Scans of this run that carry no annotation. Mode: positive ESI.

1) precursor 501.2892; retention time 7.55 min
| m/z | rel. int. |
|---|---|
| 219.1803 | 220 |
| 265.1449 | 103 |
| 283.0798 | 999 |
| 284.1113 | 33 |
| 355.1266 | 51 |
| 483.2093 | 115 |
| 484.1106 | 35 |
| 501.2942 | 671 |

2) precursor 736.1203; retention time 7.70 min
| m/z | rel. int. |
|---|---|
| 212.0679 | 34 |
| 226.0982 | 64 |
| 272.1161 | 60 |
| 676.1224 | 999 |
| 690.2566 | 134 |
| 692.1307 | 408 |
| 717.3979 | 31 |
| 718.3093 | 60 |

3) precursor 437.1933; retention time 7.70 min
| m/z | rel. int. |
|---|---|
| 98.9842 | 220 |
| 175.1179 | 7 |
| 210.9498 | 40 |
| 212.9466 | 32 |
| 219.0824 | 21 |
| 303.1168 | 8 |
| 437.1931 | 999 |

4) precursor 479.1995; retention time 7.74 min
| m/z | rel. int. |
|---|---|
| 111.0206 | 62 |
| 163.0519 | 80 |
| 179.0467 | 89 |
| 181.0260 | 213 |
| 193.0620 | 65 |
| 227.0470 | 28 |
| 283.1093 | 113 |
| 313.1197 | 309 |
| 369.1821 | 751 |
| 423.1328 | 828 |
| 449.1848 | 27 |
| 479.1953 | 999 |

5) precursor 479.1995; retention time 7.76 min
| m/z | rel. int. |
|---|---|
| 369.1679 | 179 |
| 423.1090 | 999 |
| 449.1805 | 36 |
| 461.2236 | 31 |

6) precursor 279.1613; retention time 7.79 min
| m/z | rel. int. |
|---|---|
| 148.9376 | 193 |
| 163.2029 | 46 |
| 167.0714 | 139 |
| 175.1031 | 138 |
| 181.2121 | 34 |
| 195.2260 | 37 |
| 205.0098 | 999 |
| 209.1653 | 36 |
| 219.0892 | 97 |
| 220.9961 | 34 |
| 233.2264 | 35 |
| 235.1050 | 55 |
| 243.2832 | 135 |
| 251.1570 | 36 |
| 261.2060 | 443 |
| 261.9334 | 39 |

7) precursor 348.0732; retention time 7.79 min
| m/z | rel. int. |
|---|---|
| 136.0618 | 999 |
| 348.0700 | 116 |

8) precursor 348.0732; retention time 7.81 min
| m/z | rel. int. |
|---|---|
| 135.9805 | 999 |
| 262.1784 | 32 |
| 288.1977 | 32 |
| 316.1838 | 72 |
| 330.2007 | 105 |
| 331.1427 | 40 |

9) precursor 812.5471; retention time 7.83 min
| m/z | rel. int. |
|---|---|
| 207.9716 | 970 |
| 338.1618 | 36 |
| 374.2988 | 50 |
| 454.2638 | 58 |
| 503.2629 | 44 |
| 528.3692 | 85 |
| 548.2812 | 39 |
| 605.6580 | 916 |
| 627.5803 | 544 |
| 713.6940 | 34 |
| 714.6938 | 467 |
| 722.1580 | 32 |
| 724.9559 | 65 |
| 725.6481 | 999 |
| 726.3149 | 92 |
| 727.3206 | 61 |
| 732.2942 | 38 |
| 753.7637 | 49 |
| 758.5062 | 36 |
| 776.8021 | 45 |
| 794.4709 | 110 |
| 803.7083 | 66 |
| 806.6947 | 36 |

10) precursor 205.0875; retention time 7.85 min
| m/z | rel. int. |
|---|---|
| 126.9527 | 33 |
| 135.0049 | 110 |
| 144.0103 | 61 |
| 145.0290 | 143 |
| 146.1223 | 82 |
| 146.9312 | 51 |
| 149.0166 | 403 |
| 159.0125 | 52 |
| 163.0832 | 44 |
| 163.9758 | 313 |
| 169.0773 | 59 |
| 173.0939 | 63 |
| 177.1905 | 112 |
| 187.0605 | 513 |
| 188.1312 | 999 |
| 200.0738 | 86 |

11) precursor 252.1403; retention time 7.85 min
| m/z | rel. int. |
|---|---|
| 117.0698 | 230 |
| 220.1116 | 475 |
| 252.1380 | 999 |

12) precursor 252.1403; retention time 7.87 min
| m/z | rel. int. |
|---|---|
| 105.0743 | 34 |
| 113.1070 | 35 |
| 117.1044 | 105 |
| 122.1205 | 197 |
| 124.0582 | 49 |
| 128.8701 | 47 |
| 154.1709 | 97 |
| 156.0969 | 92 |
| 163.1443 | 35 |
| 167.1589 | 110 |
| 168.1490 | 36 |
| 174.1522 | 78 |
| 174.9183 | 184 |
| 175.9942 | 171 |
| 177.0607 | 51 |
| 179.8456 | 142 |
| 191.9900 | 36 |
| 193.0679 | 124 |
| 205.0754 | 46 |
| 207.2445 | 150 |
| 208.0653 | 154 |
| 210.9177 | 92 |
| 216.1666 | 133 |
| 217.1718 | 34 |
| 220.0935 | 751 |
| 220.9923 | 45 |
| 224.1917 | 130 |
| 234.1598 | 999 |
| 235.1346 | 293 |
| 243.2147 | 51 |

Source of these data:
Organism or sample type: Homo sapiens
MS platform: LTQ Orbitrap Velos
Study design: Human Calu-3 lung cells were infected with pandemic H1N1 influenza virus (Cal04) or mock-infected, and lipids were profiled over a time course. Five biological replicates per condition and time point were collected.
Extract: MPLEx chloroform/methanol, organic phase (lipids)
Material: cultured lung cells, lipid extract
Treatment: mock infection
Method: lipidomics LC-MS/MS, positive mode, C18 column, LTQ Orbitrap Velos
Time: 36 h
Strain: Calu-3
Dataset: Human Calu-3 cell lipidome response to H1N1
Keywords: omics, lipidomics, H7N9
MassIVE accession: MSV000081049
